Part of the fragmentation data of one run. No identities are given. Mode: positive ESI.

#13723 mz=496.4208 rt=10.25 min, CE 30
89.0595,100|133.0859,82|194.7702,44|236.0417,45

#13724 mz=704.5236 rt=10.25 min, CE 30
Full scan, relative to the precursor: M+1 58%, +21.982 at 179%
75.1651,34|165.0771,33|177.4057,36|184.0734,100|535.4750,89

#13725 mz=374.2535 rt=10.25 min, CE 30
93.1023,96|95.0996,100|160.8913,90|279.3389,94

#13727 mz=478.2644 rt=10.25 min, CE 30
51.1847,55|62.5974,57|64.3172,48|78.3798,64|88.1123,100|100.7208,62|107.1800,54|189.2994,61|267.0962,48|442.3151,50

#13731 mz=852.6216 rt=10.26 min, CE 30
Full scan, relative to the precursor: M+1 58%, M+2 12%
184.0732,100|794.5631,6

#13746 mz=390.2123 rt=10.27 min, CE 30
65.8976,13|71.0854,18|149.0230,100|176.0467,13|269.0707,15

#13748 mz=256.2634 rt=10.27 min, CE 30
62.2649,16|96.8470,14|180.4460,14|239.1276,16|256.2635,100

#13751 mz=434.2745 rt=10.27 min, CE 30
59.3707,91|65.9745,88|72.2032,100|79.8517,95|132.4617,98

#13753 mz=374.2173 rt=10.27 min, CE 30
99.0125,90|103.8678,84|132.0462,86|245.9567,100

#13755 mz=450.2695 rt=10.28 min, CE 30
59.3996,95|62.5197,100|81.2637,77|126.4303,80|166.8456,75|192.9264,90|315.4348,81|345.4454,92

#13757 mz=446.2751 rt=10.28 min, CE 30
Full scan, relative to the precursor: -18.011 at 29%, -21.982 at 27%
73.7263,57|88.1118,100|112.0330,60|351.3346,64

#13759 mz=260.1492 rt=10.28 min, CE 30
55.0620,97|73.0926,96|95.0775,100|155.8886,99|244.9897,100

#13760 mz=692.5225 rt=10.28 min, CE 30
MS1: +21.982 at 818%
113.9830,79|269.9654,95|276.7846,75|297.2601,100|594.3070,96

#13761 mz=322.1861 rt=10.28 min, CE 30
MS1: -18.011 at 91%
55.6020,93|55.7515,97|68.1902,93|100.3485,96|108.3337,100|115.9552,88

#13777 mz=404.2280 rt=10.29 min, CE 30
65.4080,96|137.6751,99|218.3459,100

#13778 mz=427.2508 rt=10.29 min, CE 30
63.9304,66|300.3892,60|427.2518,100

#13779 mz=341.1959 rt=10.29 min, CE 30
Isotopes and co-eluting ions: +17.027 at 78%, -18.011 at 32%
86.7367,100|221.0267,99

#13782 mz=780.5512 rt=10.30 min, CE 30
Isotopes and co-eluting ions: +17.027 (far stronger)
88.0073,7|184.0730,100|272.8297,7|512.7605,8

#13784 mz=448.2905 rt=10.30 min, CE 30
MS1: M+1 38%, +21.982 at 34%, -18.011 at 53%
55.3168,80|66.7604,72|88.1119,99|99.5117,100

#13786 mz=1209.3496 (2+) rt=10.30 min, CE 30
184.0732,100|192.9949,19|268.1855,21|483.4564,20|648.5295,23|757.4777,21|816.5423,28|830.5612,25|2136.7852,22

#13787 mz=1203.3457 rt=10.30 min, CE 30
146.9823,34|184.0731,100|450.7097,22|878.5028,21

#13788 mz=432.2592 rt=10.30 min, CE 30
88.1121,100|123.5026,66|303.8077,57

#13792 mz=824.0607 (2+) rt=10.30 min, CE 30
184.0734,100|185.0773,27|186.0775,17|249.7918,11|371.0180,11|422.3740,11|531.2388,12|620.4501,12|647.5031,20

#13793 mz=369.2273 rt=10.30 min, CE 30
59.9621,97|94.9125,100|128.8819,98|153.1857,93|259.0418,96

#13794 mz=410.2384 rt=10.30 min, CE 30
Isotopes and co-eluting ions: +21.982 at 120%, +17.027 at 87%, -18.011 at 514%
58.2635,77|61.3481,100|64.7609,79|108.9116,78|358.0085,97

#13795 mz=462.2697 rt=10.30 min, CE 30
61.2133,97|65.4446,94|120.7344,92|122.6647,88|155.3549,88|220.4313,85|264.2817,98|432.1166,100

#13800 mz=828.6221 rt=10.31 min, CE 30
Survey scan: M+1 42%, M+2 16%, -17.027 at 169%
184.0731,100|770.5727,7

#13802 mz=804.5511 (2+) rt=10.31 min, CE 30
184.0728,36|242.2889,4|439.5691,4|440.7171,4|599.5038,25|621.4852,100|622.4904,13|635.3817,4|745.4790,58|804.5504,51

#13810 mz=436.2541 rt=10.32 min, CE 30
74.4150,39|110.0675,69|136.7163,47|145.2869,51|146.6525,43|149.0232,100|284.6075,40|408.7324,46

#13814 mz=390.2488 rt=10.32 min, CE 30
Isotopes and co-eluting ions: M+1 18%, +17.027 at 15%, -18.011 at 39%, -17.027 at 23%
65.8792,12|96.6793,12|138.1999,12|149.0233,100|210.5771,14

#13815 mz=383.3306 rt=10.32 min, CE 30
93.8739,26|137.8221,25|203.0763,25|383.3322,100

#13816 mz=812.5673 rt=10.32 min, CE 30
86.0966,9|146.9818,5|184.0732,100|185.0765,32|186.0777,26|187.0816,3

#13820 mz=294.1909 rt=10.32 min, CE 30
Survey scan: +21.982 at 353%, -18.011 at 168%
55.0790,100|63.2536,91|87.6574,92|110.1862,94|125.4541,98|258.5364,98

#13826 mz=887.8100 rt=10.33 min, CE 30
97.0935,14|123.1163,21|184.0738,100|311.7232,13|361.8364,14|616.9277,16

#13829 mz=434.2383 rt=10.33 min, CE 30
176.0994,78|237.2576,77|259.1729,80|271.1801,83|376.7434,100

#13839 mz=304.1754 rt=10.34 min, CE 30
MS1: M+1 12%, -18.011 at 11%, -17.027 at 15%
65.0085,100|75.9859,75|101.9012,86|241.0966,94

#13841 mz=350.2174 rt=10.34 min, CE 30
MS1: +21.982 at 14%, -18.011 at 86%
51.3124,92|74.9431,84|96.7705,78|173.4214,100|268.4474,90

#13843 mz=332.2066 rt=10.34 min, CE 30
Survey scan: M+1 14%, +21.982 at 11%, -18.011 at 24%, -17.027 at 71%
51.7581,98|56.6609,100|60.9959,87|61.2442,82|63.5524,80|64.5322,94|120.5321,90|150.2324,88

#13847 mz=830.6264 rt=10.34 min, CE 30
95.0855,4|146.9816,89|184.0731,13|625.5188,23|647.5006,100|648.5055,10|771.4935,34|772.4993,4

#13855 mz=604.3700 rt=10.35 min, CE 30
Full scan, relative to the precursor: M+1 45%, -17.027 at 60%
78.7233,30|78.8832,34|129.3760,31|155.7980,30|194.3702,32|317.6537,30|427.2516,100

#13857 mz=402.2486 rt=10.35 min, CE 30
53.2939,92|53.8464,96|81.1328,98|89.0713,82|280.3849,96|329.1146,100

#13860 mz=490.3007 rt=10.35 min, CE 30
79.1719,91|150.9802,100

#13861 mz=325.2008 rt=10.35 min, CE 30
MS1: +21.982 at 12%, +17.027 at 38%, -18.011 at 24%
52.1285,99|54.5026,100|318.1093,100

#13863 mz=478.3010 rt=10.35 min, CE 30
88.1118,100|124.0758,37|364.2006,35|406.3093,42

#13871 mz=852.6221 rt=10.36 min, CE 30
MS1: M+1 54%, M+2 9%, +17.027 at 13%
133.8863,3|184.0730,100|234.7656,3|368.3524,4|446.8718,3|780.7673,4|794.5703,10|806.7672,4

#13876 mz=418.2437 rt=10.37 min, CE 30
56.1099,48|62.3285,45|88.1118,100

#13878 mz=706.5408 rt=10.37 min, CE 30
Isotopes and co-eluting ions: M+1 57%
94.8756,5|125.0796,5|184.0732,100|243.1056,6|290.1647,6|329.2204,5

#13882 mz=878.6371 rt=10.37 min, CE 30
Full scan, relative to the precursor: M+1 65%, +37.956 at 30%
184.0730,100|460.6533,6

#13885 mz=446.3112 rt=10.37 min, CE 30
88.1125,100|89.9079,78|100.8991,88|101.1313,69

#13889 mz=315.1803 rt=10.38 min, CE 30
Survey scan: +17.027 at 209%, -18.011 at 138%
61.6425,81|76.8529,92|113.0593,85|170.2764,89|231.7579,100

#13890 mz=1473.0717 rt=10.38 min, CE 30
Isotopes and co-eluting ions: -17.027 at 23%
184.0734,100|185.0020,5|185.0768,7|358.9555,6|725.5519,6

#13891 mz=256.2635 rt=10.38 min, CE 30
57.8940,14|70.0148,17|88.0682,16|164.0894,14|243.8384,14|256.2638,100

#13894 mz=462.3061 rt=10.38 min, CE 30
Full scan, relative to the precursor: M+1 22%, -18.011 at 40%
192.1741,91|291.6127,100

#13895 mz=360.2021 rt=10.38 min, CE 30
52.1650,100|66.2468,94|236.8403,84|238.7458,85|241.0616,84

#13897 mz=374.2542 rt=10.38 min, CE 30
56.0088,100|231.0931,85|257.2537,94|331.0303,96

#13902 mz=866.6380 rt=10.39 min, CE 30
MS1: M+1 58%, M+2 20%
184.0731,100|808.5858,5

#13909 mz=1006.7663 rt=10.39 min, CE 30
111.8637,6|123.1171,7|171.8935,6|202.1080,13|283.2646,6|302.1953,7|340.3207,62|385.2720,17|438.9922,5|467.3478,8|534.6498,5|555.1556,6|585.3810,10|623.4969,27|647.4891,9|992.6822,7|1006.7683,100

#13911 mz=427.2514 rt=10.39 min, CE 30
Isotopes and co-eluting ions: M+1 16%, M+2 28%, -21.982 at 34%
50.6898,48|73.6200,42|79.4017,54|427.2492,100

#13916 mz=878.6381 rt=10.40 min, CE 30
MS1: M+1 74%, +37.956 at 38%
148.0338,16|184.0729,100|248.8608,13|395.9742,15

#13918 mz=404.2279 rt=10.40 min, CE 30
76.0090,68|88.1119,100|133.0458,83|253.1763,70|322.6744,91|322.7215,88

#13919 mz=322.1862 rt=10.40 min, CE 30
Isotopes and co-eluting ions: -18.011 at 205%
67.8200,94|70.3427,86|74.4651,85|165.4679,92|181.2101,100

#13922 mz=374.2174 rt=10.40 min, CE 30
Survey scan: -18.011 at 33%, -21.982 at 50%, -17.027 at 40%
53.8157,80|68.8477,82|121.3220,93|176.4890,100

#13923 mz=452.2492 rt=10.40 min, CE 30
71.0856,82|133.0857,100|238.5880,77

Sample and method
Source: Caenorhabditis elegans
Acquired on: Thermo Orbitrap ID-X Tribrid
Study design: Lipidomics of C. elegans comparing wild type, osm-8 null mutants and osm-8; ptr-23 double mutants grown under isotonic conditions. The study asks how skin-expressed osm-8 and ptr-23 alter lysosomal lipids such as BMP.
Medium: NGM plates with OP50, 51 mM NaCl
Method: positive mode lipidomics, C18
Time: day 1 adult
Genotype: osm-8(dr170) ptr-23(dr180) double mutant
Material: whole worms (day 1 adults)
Dataset: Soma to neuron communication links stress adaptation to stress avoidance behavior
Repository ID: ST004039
